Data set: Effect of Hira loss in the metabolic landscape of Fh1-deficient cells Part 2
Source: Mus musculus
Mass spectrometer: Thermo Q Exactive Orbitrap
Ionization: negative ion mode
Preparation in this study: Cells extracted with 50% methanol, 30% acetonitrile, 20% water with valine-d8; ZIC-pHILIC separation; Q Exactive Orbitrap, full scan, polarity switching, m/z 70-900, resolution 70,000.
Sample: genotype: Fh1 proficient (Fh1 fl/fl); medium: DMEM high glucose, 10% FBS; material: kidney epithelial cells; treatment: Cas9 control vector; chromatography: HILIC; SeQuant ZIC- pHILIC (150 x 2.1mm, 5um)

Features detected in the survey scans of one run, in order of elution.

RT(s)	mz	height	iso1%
154	812.546	7.5e4	-
154	139.023	7.3e4	-
154	210.081	7.2e4	-
155	238.109	8.5e5	12
155	524.279	4.4e5	-
155	135.971	3.3e5	-
155	722.514	2.0e5	-
155	526.295	1.8e5	37
155	269.103	1.7e5	-
155	761.547	1.6e5	-
155	235.122	1.6e5	-
155	747.519	1.6e5	-
155	760.515	1.6e5	-
155	328.156	1.5e5	-
155	219.114	1.4e5	-
155	872.603	1.2e5	-
155	887.567	1.2e5	53
155	137.024	1.1e5	-
155	462.300	1.1e5	-
155	774.543	8.6e4	-
155	768.556	8.2e4	-
155	167.054	8.0e4	-
156	500.279	8.1e5	-
156	582.342	7.2e5	-
156	114.936	5.1e5	-
156	436.284	5.1e5	-
156	478.295	5.0e5	-
156	584.358	4.7e5	30
156	480.310	4.2e5	-
156	386.183	3.8e5	23
156	764.510	2.7e5	-
156	464.315	2.6e5	-
156	265.148	2.2e5	-
156	116.935	2.0e5	-
156	105.936	1.9e5	-
156	325.156	1.8e5	25
156	262.145	1.5e5	-
156	766.526	1.4e5	58
156	107.934	1.1e5	-
156	866.557	8.9e4	-
158	554.311	6.2e5	-
158	619.289	4.9e5	-
158	438.300	3.9e5	-
158	227.093	3.8e5	-
158	452.279	3.1e5	-
158	397.199	3.0e5	-
158	260.129	3.0e5	-
158	152.072	2.9e5	-
158	223.109	2.5e5	-
158	524.300	1.9e5	-
158	193.050	1.5e5	-
158	225.077	1.1e5	-
158	241.072	9.9e4	-
159	153.072	9.1e5	-
159	404.189	8.4e5	-
159	202.109	7.7e5	-
159	188.093	7.5e5	-
159	220.065	7.0e5	-
159	236.093	7.0e5	-
159	73.030	6.7e5	-
159	205.064	6.5e5	-
159	143.071	5.3e5	-
159	127.077	5.2e5	-
159	99.009	4.9e5	-
159	131.071	4.8e5	-
159	131.035	4.5e5	-
159	181.071	4.2e5	-
159	142.051	4.2e5	-
159	522.284	4.1e5	-
159	180.034	4.0e5	-
159	199.098	3.5e5	-
159	158.082	3.3e5	-
159	110.025	3.3e5	-
159	159.066	3.1e5	-
159	145.051	3.0e5	-
159	224.093	2.9e5	-
159	256.236	2.7e5	-
159	467.278	2.6e5	-
159	172.098	1.6e5	-
159	155.071	1.6e5	-
159	125.036	1.5e5	-
159	187.061	1.5e5	-
159	281.060	1.5e5	-
159	127.040	1.3e5	-
159	173.082	1.2e5	-
159	196.098	1.1e5	-
159	79.956	9.6e4	-
159	127.051	9.3e4	-
159	141.056	8.4e4	-
159	128.072	8.4e4	-
159	145.087	7.6e4	-
160	378.242	6.4e5	-
160	564.137	4.7e5	-
160	156.067	4.4e5	-
160	448.365	3.5e5	-
160	283.008	3.4e5	-
160	136.071	2.9e5	-
160	170.082	2.1e5	-
160	259.130	1.8e5	-
160	147.066	1.8e5	-
